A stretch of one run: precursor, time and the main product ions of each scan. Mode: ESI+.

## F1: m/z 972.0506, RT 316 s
pk 120.0843 100 / pk 136.0793 98 / pk 197.1340 67 / pk 169.1382 50 / pk 231.1764 43 / pk 226.1261 42 / pk 217.1407 42 / pk 245.1349 42
pk 70.0688 38 / pk 211.1501 32

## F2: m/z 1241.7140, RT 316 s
pk 1151.7211 100 / pk 441.3180 90 / pk 864.4698 87 / pk 649.3386 86 / pk 730.9703 75 / pk 1131.6066 73 / pk 864.9752 73 / pk 807.9280 69
pk 734.3914 67 / pk 1131.1022 65

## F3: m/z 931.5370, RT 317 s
pk 136.0794 100 / pk 231.1761 99 / pk 649.3376 88 / pk 143.1222 73 / pk 120.0846 73 / pk 169.1378 66 / pk 233.1342 65 / pk 779.4160 62
pk 649.8408 61 / pk 722.8718 59

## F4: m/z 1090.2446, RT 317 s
pk 120.0846 100 / pk 136.0795 81 / pk 169.1388 67 / pk 197.1333 63 / pk 395.2379 52 / pk 231.1763 45 / pk 86.1000 44 / pk 245.1342 43
pk 217.1392 42 / pk 441.3196 42

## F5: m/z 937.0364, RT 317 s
pk 120.0843 100 / pk 136.0791 74 / pk 169.1378 56 / pk 197.1335 52 / pk 211.1495 45 / pk 231.1764 45 / pk 86.1010 43 / pk 217.1390 42
pk 183.1541 41 / pk 233.1350 34

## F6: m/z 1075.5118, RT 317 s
pk 742.3896 100 / pk 120.0840 99 / pk 136.0792 99 / pk 742.8937 83 / pk 197.1339 82 / pk 231.1758 72 / pk 169.1376 67 / pk 217.1392 67
pk 296.1685 59 / pk 129.1058 59

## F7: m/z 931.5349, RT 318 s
pk 120.0839 100 / pk 136.0793 79 / pk 231.1748 79 / pk 169.1376 71 / pk 86.0997 61 / pk 197.1330 51 / pk 211.1491 41 / pk 649.8387 39
pk 233.1347 38 / pk 649.3412 38

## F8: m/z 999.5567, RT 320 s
pk 120.0840 100 / pk 136.0794 60 / pk 197.1328 49 / pk 169.1380 41 / pk 86.0997 40 / pk 395.2383 38 / pk 226.1233 37 / pk 231.1750 36
pk 217.1388 36 / pk 173.1330 34

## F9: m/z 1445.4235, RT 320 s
pk 730.9689 100 / pk 1151.7214 86 / pk 731.4705 78 / pk 441.3150 70 / pk 1152.7174 67 / pk 231.1761 60 / pk 1094.6904 53 / pk 217.1386 43
pk 226.1591 42 / pk 245.1335 42

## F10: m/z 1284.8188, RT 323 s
pk 217.1379 100 / pk 233.1006 89 / pk 245.1329 84 / pk 1151.7098 81 / pk 731.4649 73 / pk 231.1749 63 / pk 475.2292 62 / pk 1218.6082 61
pk 730.9643 58 / pk 136.0786 57

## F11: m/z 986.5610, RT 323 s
pk 136.0785 100 / pk 120.0835 85 / pk 169.1362 80 / pk 231.1746 61 / pk 197.1310 56 / pk 441.3152 53 / pk 731.4689 47 / pk 730.9637 41
pk 258.1131 41 / pk 86.0991 41

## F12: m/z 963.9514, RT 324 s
pk 120.0829 100 / pk 217.1361 81 / pk 136.0790 80 / pk 233.1000 62 / pk 169.1366 55 / pk 185.0952 51 / pk 197.1321 48 / pk 231.1743 42
pk 86.0991 40 / pk 226.1235 39

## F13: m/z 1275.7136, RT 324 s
pk 475.2308 100 / pk 583.3344 72 / pk 1057.5625 50 / pk 638.3597 37 / pk 227.1058 34 / pk 1032.6271 33 / pk 476.2339 28 / pk 1058.5586 23
pk 455.2740 21 / pk 326.1783 21

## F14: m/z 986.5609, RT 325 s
pk 136.0784 100 / pk 169.1358 77 / pk 120.0833 76 / pk 197.1316 59 / pk 86.0999 38 / pk 183.1529 37 / pk 129.1058 37 / pk 231.1747 37
pk 258.1119 36 / pk 742.3790 35

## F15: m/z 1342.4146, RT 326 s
pk 475.2286 100 / pk 583.3321 63 / pk 1057.5535 43 / pk 326.1757 37 / pk 227.1076 31 / pk 1032.6205 26 / pk 638.3651 24 / pk 584.3369 24
pk 1058.5538 24 / pk 476.2302 22

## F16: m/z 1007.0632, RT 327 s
pk 475.2284 100 / pk 583.3289 95 / pk 227.1059 87 / pk 340.1676 70 / pk 326.1759 63 / pk 300.1959 58 / pk 455.2710 55 / pk 201.1272 47
pk 249.1303 44 / pk 136.0790 43

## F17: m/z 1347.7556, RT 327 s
pk 475.2292 100 / pk 583.3322 51 / pk 227.1055 36 / pk 1057.5553 31 / pk 326.1766 28 / pk 638.3572 25 / pk 1058.5564 24 / pk 476.2336 22
pk 1032.6163 20 / pk 584.3353 18

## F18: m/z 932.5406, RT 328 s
pk 136.0776 100 / pk 169.1359 78 / pk 231.1724 73 / pk 914.5259 64 / pk 197.1315 62 / pk 292.1321 51 / pk 688.3568 51 / pk 801.4398 50
pk 211.1476 49 / pk 441.3118 42

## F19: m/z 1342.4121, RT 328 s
pk 475.2264 100 / pk 583.3287 61 / pk 1057.5502 49 / pk 227.1055 42 / pk 326.1766 39 / pk 638.3615 29 / pk 1032.6256 28 / pk 476.2307 25
pk 1058.5594 25 / pk 584.3376 25

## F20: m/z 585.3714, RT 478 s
pk 585.3726 100 / pk 89.0606 9 / pk 166.0910 8

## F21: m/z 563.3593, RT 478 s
pk 563.3585 100 / pk 282.2846 14 / pk 310.3103 9 / pk 133.0888 7 / pk 166.0917 5

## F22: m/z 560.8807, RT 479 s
pk 133.0872 100 / pk 333.1938 64

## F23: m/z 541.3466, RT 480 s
pk 541.3461 100 / pk 538.3411 10

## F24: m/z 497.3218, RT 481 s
pk 497.3184 100 / pk 133.0840 6 / pk 89.0599 6

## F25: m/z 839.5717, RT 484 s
pk 839.5690 100

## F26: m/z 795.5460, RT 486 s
pk 795.5420 100 / pk 184.0716 6

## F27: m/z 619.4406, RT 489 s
pk 619.4394 100 / pk 540.0059 60 / pk 558.0158 26 / pk 477.9879 24 / pk 415.9744 11 / pk 455.9876 10 / pk 475.9976 10 / pk 393.9699 9
pk 413.9759 8 / pk 351.9590 6

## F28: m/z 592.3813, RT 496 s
pk 592.3798 100 / pk 184.0735 45 / pk 133.0843 5 / pk 89.0601 5

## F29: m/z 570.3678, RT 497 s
pk 570.3676 100 / pk 133.0888 5

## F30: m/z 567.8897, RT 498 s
pk 310.3098 100 / pk 282.2778 54 / pk 281.2989 22

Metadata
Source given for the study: food metagenome
Instrument: maXis
Material: yogurt
Method: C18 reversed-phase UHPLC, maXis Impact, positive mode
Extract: ethanol
Study: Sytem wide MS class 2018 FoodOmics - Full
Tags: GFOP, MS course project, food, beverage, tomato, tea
